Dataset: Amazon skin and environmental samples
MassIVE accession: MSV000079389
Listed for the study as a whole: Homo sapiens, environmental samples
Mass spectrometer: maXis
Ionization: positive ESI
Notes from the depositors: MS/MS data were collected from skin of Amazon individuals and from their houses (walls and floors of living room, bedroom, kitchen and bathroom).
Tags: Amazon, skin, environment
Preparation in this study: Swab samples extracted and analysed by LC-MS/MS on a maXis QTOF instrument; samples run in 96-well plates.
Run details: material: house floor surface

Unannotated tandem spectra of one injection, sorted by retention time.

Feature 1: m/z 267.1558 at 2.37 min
strong (>30%): 267.156
medium (5-30%): 95.084 99.077 101.026 107.089 111.113 115.079 120.045 125.094 127.047 131.085 139.049 149.067 152.102 159.082 161.097 181.085 187.104 190.134 209.087 223.046 225.069 225.115 231.107 231.125 239.035 251.056 251.097

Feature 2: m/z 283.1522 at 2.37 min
strong (>30%): 283.150
medium (5-30%): 99.081 101.068 111.115 121.104 133.087 135.113 147.114 166.097 189.126 190.156 191.119 193.125 199.058 199.089 203.095 206.066 206.137 212.077 215.070 225.113 241.099 247.096 247.129 264.124 264.160 265.143 267.037

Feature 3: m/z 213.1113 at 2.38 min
strong (>30%): 135.115 153.091 155.104 169.087 170.123 194.154 195.099 213.110
medium (5-30%): 85.037 87.058 95.049 99.041 107.083 119.063 128.078 130.102 135.078 139.075 141.053 159.079 172.140 177.091 180.068 182.063 185.112 197.119 203.084 211.059

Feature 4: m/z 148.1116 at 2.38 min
strong (>30%): 148.112
medium (5-30%): 83.090 97.100 97.968 98.978 107.095 108.938 114.966 119.085 121.027 124.025 125.039 132.082 133.092 136.050 145.054

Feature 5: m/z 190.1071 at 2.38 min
strong (>30%): 88.081 90.053 97.102 108.091 115.075 123.015 124.038 125.099 127.077 130.086 143.106 145.108 147.112 149.130 149.968 153.086 155.110 156.075 157.087 167.051 169.073 171.102 173.079 173.099 181.123 186.074 187.068 190.109

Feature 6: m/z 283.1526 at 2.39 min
strong (>30%): 283.152
medium (5-30%): 95.089 97.065 99.045 109.108 111.079 120.093 123.116 125.103 135.085 137.029 157.082 159.125 165.090 169.107 172.989 190.052 193.089 205.094 207.098 211.105 249.108 249.226 257.064 264.063 265.069 267.159 281.134

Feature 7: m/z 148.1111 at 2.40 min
strong (>30%): 148.111
medium (5-30%): 86.015 88.025 97.986 99.085 106.071 107.091 119.084 126.041 130.004 133.089 136.054 137.982 145.041
weak (<5%): 111.073 121.027 132.004 134.087 137.033

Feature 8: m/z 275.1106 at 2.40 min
strong (>30%): 275.107
medium (5-30%): 101.064 102.128 117.017 141.051 148.111 149.062 162.037 168.111 171.104 181.064 183.100 184.108 186.107 194.182 208.112 210.087 211.079 211.131 211.157 213.056 213.103 216.158 218.089 235.047 247.175 248.113 259.116

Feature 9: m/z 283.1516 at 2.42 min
strong (>30%): 283.151
medium (5-30%): 109.063 113.077 114.068 125.061 127.072 141.089 167.104 169.922 188.051 195.068 198.158 205.120 211.070 212.114 216.101 219.132 223.176 225.110 226.114 231.134 247.136 249.116 249.141 251.094 265.142 266.135 268.081

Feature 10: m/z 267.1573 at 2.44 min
strong (>30%): 249.113 249.150 267.156
medium (5-30%): 99.047 100.049 106.048 109.070 116.069 117.037 119.037 121.096 133.099 139.044 141.094 148.115 154.158 158.992 159.067 179.031 182.082 201.080 208.110 210.075 220.128 221.097 231.134 246.073 250.126

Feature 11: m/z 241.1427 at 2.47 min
strong (>30%): 95.051 99.043 107.083 109.065 125.054 135.078 137.095 141.094 163.075 183.102 195.136 223.094 223.135 225.144 241.141
medium (5-30%): 119.085 143.001 144.078 155.111 159.107 160.084 165.093 184.137 190.076 205.120 207.137 215.058 225.109

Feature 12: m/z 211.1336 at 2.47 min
strong (>30%): 99.041 109.065 113.045 135.081 147.076 151.074 151.114 153.088 165.090 167.068 169.091 169.121 193.119 211.136
medium (5-30%): 83.047 95.048 107.089 109.100 125.095 130.086 131.095 137.092 154.086 169.053 175.158 177.092 179.082 181.043

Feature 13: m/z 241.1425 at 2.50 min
strong (>30%): 135.077 137.061 145.104 159.079 163.079 165.126 183.104 195.100 197.119 207.135 222.112 223.132 225.113 241.141
medium (5-30%): 126.951 133.101 141.094 144.070 159.122 179.074 189.130 196.071 197.032 205.125 207.106 225.045 233.079 233.124

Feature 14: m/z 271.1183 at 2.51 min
strong (>30%): 271.118
medium (5-30%): 99.085 101.016 109.060 133.059 141.056 157.091 159.079 161.094 169.066 178.127 181.096 184.075 189.104 200.094 201.094 211.094 212.067 213.089 226.097 228.113 229.108 235.098 235.132 237.110 237.185 253.138 259.082

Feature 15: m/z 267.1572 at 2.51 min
strong (>30%): 209.118 267.160
medium (5-30%): 99.044 112.079 115.088 139.051 142.044 148.114 155.072 164.045 167.068 169.084 175.071 185.113 187.098 191.107 193.142 221.090 223.100 225.071 231.062 233.121 233.143 249.066 249.115 249.143 251.125 265.138

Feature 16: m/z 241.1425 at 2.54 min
strong (>30%): 99.041 105.070 119.084 125.096 137.098 141.089 167.105 201.046 207.139 223.134 225.106 225.144 241.139
medium (5-30%): 121.102 123.082 127.083 139.112 149.097 161.066 177.121 179.076 181.049 181.116 183.101 191.006 195.136 223.102 230.099

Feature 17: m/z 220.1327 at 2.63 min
strong (>30%): 220.132
medium (5-30%): 204.103 205.106
weak (<5%): 83.050 85.064 91.052 95.084 97.063 98.066 101.057 109.063 113.064 113.966 127.079 128.060 139.079 147.078 154.994 168.036 173.123 174.128 175.148 179.079 183.138 185.126 195.014 202.110 208.077

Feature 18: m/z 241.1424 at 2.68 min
strong (>30%): 99.041 223.131 241.140
medium (5-30%): 107.084 109.067 119.081 125.061 125.096 127.075 135.080 139.076 143.106 149.096 153.091 161.096 163.108 167.107 179.114 181.087 181.122 189.129 205.121 207.106 207.139 223.095 223.166 224.110 224.170

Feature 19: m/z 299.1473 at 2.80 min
strong (>30%): 110.066 125.095 127.081 171.083 175.006 181.077 191.081 203.068 210.110 245.114 257.250 265.139 279.107 280.147 281.140 281.173 283.144 299.146
medium (5-30%): 132.055 139.080 160.054 177.089 185.126 200.074 239.238 265.107 282.172 297.125

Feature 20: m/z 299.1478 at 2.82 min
strong (>30%): 95.047 145.097 153.092 159.076 245.115 263.129 279.139 280.143 281.099 281.143 281.169 282.143 297.132 297.162 299.146
medium (5-30%): 81.076 99.041 109.101 149.058 164.078 166.082 177.089 178.102 191.104 203.066 235.104 263.171 279.163

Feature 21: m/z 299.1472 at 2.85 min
strong (>30%): 123.044 125.099 127.076 149.060 167.103 177.082 179.148 183.094 195.103 199.095 203.067 207.078 226.111 245.117 257.251 258.243 263.127 279.134 281.136 282.167 283.150 297.166 299.146
medium (5-30%): 165.090 173.062 178.099 191.111 281.172

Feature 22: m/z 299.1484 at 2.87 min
strong (>30%): 121.067 125.094 141.089 163.109 179.108 181.085 191.106 203.070 245.117 245.151 253.149 263.123 263.163 281.139 281.175 282.171 283.156 297.126 297.166 299.153
medium (5-30%): 107.050 168.075 185.137 208.057 255.184 281.022 281.107 290.123

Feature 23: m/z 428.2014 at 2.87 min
strong (>30%): 104.107 184.072 265.143 428.201
medium (5-30%): 113.094 125.094 133.087 153.098 175.079 181.083 186.066 199.112 209.126 209.156 211.103 215.075 247.135 253.138 266.144 293.179 298.165 303.196 307.159 338.146 342.158 393.224 409.182 426.212

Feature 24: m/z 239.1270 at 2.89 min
strong (>30%): 223.134 239.126
medium (5-30%): 85.029 94.030 95.085 97.059 99.046 99.081 107.085 111.079 123.081 125.097 135.081 137.061 137.094 141.090 149.094 151.079 162.126 165.089 167.074 174.990 177.097 193.122 204.076 221.076 221.114 222.076

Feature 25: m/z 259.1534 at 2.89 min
strong (>30%): 85.029 93.074 97.062 99.043 99.081 111.077 112.085 123.081 125.092 127.073 133.110 135.076 143.108 164.119 169.094 181.121 183.138 186.088 205.121 212.164 217.074 223.131 224.130 240.133 240.161 241.144 243.122 250.140

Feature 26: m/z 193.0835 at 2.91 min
strong (>30%): 105.068 147.117 175.112 193.082
medium (5-30%): 95.083 97.067 107.087 120.082 123.043 133.071 135.048 135.118 136.051 137.059 138.061 139.072 140.059 140.980 146.101 147.083 148.076 149.098 162.065 171.807 172.093 174.137 184.162 185.096

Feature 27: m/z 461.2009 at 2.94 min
strong (>30%): 115.037 121.069 133.047 149.058 162.105 163.061 187.075 191.108 199.105 203.068 215.108 239.091 257.104 263.130 265.137 277.087 281.142 295.099 371.672
medium (5-30%): 113.068 131.050 193.062 233.081 245.118 254.116 279.119 353.137 443.221

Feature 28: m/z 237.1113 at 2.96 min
strong (>30%): 83.046 96.048 97.065 99.040 105.068 117.074 119.037 120.082 127.076 133.101 150.095 150.129 152.111 153.060 175.082 177.095 179.103 191.139 192.096 192.132 193.119 201.097 208.996 218.149 219.102 220.102 221.114 237.110

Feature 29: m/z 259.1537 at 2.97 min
strong (>30%): 86.059 95.087 96.088 97.063 99.045 107.085 109.069 111.079 123.116 132.091 133.099 137.101 143.106 163.117 165.088 167.107 179.102 181.120 199.131 205.119 207.137 214.111 223.137 224.101 225.153 226.156 242.175 243.154

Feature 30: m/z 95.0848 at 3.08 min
strong (>30%): 95.085
medium (5-30%): 93.069

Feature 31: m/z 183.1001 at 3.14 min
strong (>30%): 151.068 165.091 183.100
medium (5-30%): 95.052 99.044 109.064 109.106 115.107 119.084 121.103 123.043 123.078 123.114 124.056 125.056 125.098 137.059 137.096 141.134 145.072 155.103 156.141 158.063 160.074 164.878 166.126 167.107 180.065

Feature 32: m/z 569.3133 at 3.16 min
strong (>30%): 569.312
medium (5-30%): 181.050 267.155 307.149 309.168 323.144 325.157 343.095
weak (<5%): 123.085 167.067 184.072 199.057 203.109 205.084 209.085 265.145 266.150 267.124 268.158 283.154 295.151 307.112 311.150 324.160 325.201 383.163 387.142 567.294

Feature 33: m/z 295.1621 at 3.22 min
strong (>30%): 295.162
medium (5-30%): 102.094 107.097 121.100 137.031 137.094 139.049 139.075 149.104 151.071 155.103 165.090 172.057 177.106 177.129 195.103 197.127 211.072 221.099 223.076 225.086 236.167 248.167 253.086 259.119 276.199 277.113 277.138

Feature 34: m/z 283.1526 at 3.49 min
strong (>30%): 283.151
medium (5-30%): 95.048 99.046 100.052 107.048 121.025 153.087 157.095 177.093 181.086 183.099 185.080 191.112 198.158 207.101 207.138 217.141 219.132 221.192 223.132 225.105 247.124 247.168 249.147 265.142 265.176 266.214 281.139

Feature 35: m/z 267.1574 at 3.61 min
strong (>30%): 267.155
medium (5-30%): 83.084 95.085 107.082 121.064 135.079 143.082 157.102 163.112 171.112 179.105 191.105 206.090 207.103 209.114 210.092 221.113 231.092 231.140 233.150 243.106 248.171 249.111 249.148 250.147 251.122 251.161 259.800

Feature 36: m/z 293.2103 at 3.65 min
strong (>30%): 93.068 95.085 107.085 109.064 117.066 121.042 121.103 123.117 127.078 133.102 135.078 141.086 143.106 147.118 149.097 153.089 160.084 167.109 171.111 175.113 175.147 211.134 214.119 275.203 276.211 277.159 291.162 293.206

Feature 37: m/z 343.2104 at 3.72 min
strong (>30%): 99.042 109.066 123.079 125.057 127.111 181.052 235.111 269.144 291.205 307.187 324.219 325.203 343.208
medium (5-30%): 97.061 101.057 137.095 141.091 159.078 161.097 163.113 183.103 187.108 207.100 209.104 247.163 265.141 307.160 309.207

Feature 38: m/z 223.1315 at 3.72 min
strong (>30%): 207.138 223.129
medium (5-30%): 99.079 100.992 109.031 111.079 113.060 123.078 123.114 145.065 145.108 153.091 155.083 156.055 163.075 165.125 181.121 182.117 184.070 188.083 190.106 192.082 201.082 204.108 205.123 206.086 207.109 211.140

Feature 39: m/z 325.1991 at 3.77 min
strong (>30%): 99.043 153.090 291.193 307.188 309.206 323.183 325.196
medium (5-30%): 85.065 95.049 99.080 107.051 111.081 119.082 125.062 127.110 143.106 147.078 166.094 167.109 173.096 187.111 207.136 239.126 248.118 261.182 267.165 291.159 306.174

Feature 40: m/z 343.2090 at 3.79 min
strong (>30%): 93.070 95.086 99.043 99.084 105.068 109.104 113.093 121.100 127.075 133.106 137.059 137.095 143.106 155.104 171.101 173.117 181.052 211.133 289.181 291.196 307.184 309.206 323.144 325.156 325.196 326.198 341.266 343.208

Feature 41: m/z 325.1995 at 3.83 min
strong (>30%): 95.084 99.044 101.057 109.101 123.079 123.117 125.058 125.094 133.062 136.073 139.078 147.083 155.105 159.118 165.128 179.105 183.100 193.121 247.135 249.182 289.184 291.157 291.196 307.187 309.170 309.208 323.189 325.196

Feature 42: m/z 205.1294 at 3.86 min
strong (>30%): 205.133
medium (5-30%): 95.050 99.043 105.072 109.063 121.035 123.112 125.090 131.051 135.120 143.051 145.064 147.088 147.116 149.030 149.093 150.095 153.000 158.078 164.080 173.063 177.133 178.122 182.074 183.079 190.060 194.091 196.129

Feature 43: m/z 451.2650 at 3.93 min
strong (>30%): 449.248 451.267
medium (5-30%): 81.072 99.043 123.077 143.105 163.109 165.090 171.103 181.086 207.143 227.124 243.129 249.107 263.085 265.142 295.155 335.185 367.188 393.221 413.215 415.237 430.256 431.232 433.206 433.261 435.273 449.213

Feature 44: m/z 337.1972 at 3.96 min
strong (>30%): 337.199
medium (5-30%): 93.070 95.083 107.085 113.095 120.087 121.060 123.083 125.094 148.109 149.060 161.134 163.127 167.110 175.114 177.111 181.080 191.072 195.125 195.148 221.167 238.096 250.118 253.103 293.168 321.200 335.184 335.680

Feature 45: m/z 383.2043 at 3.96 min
strong (>30%): 267.160 351.217 364.220 381.191 381.214 381.220 383.203
medium (5-30%): 97.065 99.045 115.075 123.041 147.112 167.107 181.098 183.150 211.131 221.119 223.125 235.119 303.199 329.215 331.185 333.164 335.219 347.185 349.190 365.199 365.244

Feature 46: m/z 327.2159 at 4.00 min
strong (>30%): 95.045 95.086 97.102 99.043 107.086 109.059 119.087 123.043 123.084 125.061 125.096 135.082 137.062 143.109 153.091 155.105 209.114 209.159 227.159 240.165 249.151 275.199 291.199 293.209 309.209 310.204 311.222 327.214

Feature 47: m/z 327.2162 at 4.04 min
strong (>30%): 95.083 99.044 107.084 117.072 123.078 125.095 127.112 137.059 139.073 139.111 141.092 148.111 153.091 155.105 163.110 167.068 167.107 171.111 183.099 193.124 209.152 227.160 291.155 291.195 308.238 309.204 311.220 325.201

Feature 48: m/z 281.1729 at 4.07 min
strong (>30%): 99.080 114.094 127.107 135.077 145.103 147.079 148.071 149.057 155.109 159.083 163.113 175.075 175.113 177.097 177.120 195.101 198.119 202.076 203.137 207.106 217.114 222.149 230.117 245.152 259.162 262.125 263.165 281.171

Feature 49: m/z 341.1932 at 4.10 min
strong (>30%): 95.047 107.049 107.082 109.064 123.079 125.096 127.108 137.096 139.074 141.085 143.067 153.090 155.103 167.108 175.104 181.083 207.129 234.150 235.129 255.129 263.160 298.125 305.167 307.186 323.186 324.235 325.203 341.196

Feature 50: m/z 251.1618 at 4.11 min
strong (>30%): 251.163
medium (5-30%): 93.067 95.044 108.091 109.063 120.087 121.060 127.081 127.107 145.104 147.081 151.078 159.076 159.118 171.075 179.072 187.151 193.125 209.096 216.143 217.170 223.147 224.110 233.077 233.151 234.109 235.137 235.165

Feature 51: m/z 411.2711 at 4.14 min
strong (>30%): 85.064 94.045 95.047 99.042 109.065 127.074 135.081 139.079 143.106 147.117 163.110 165.091 181.139 194.121 205.118 231.093 237.147 253.107 292.198 295.186 375.249 377.263 391.219 393.224 393.260 409.221 409.251 411.272
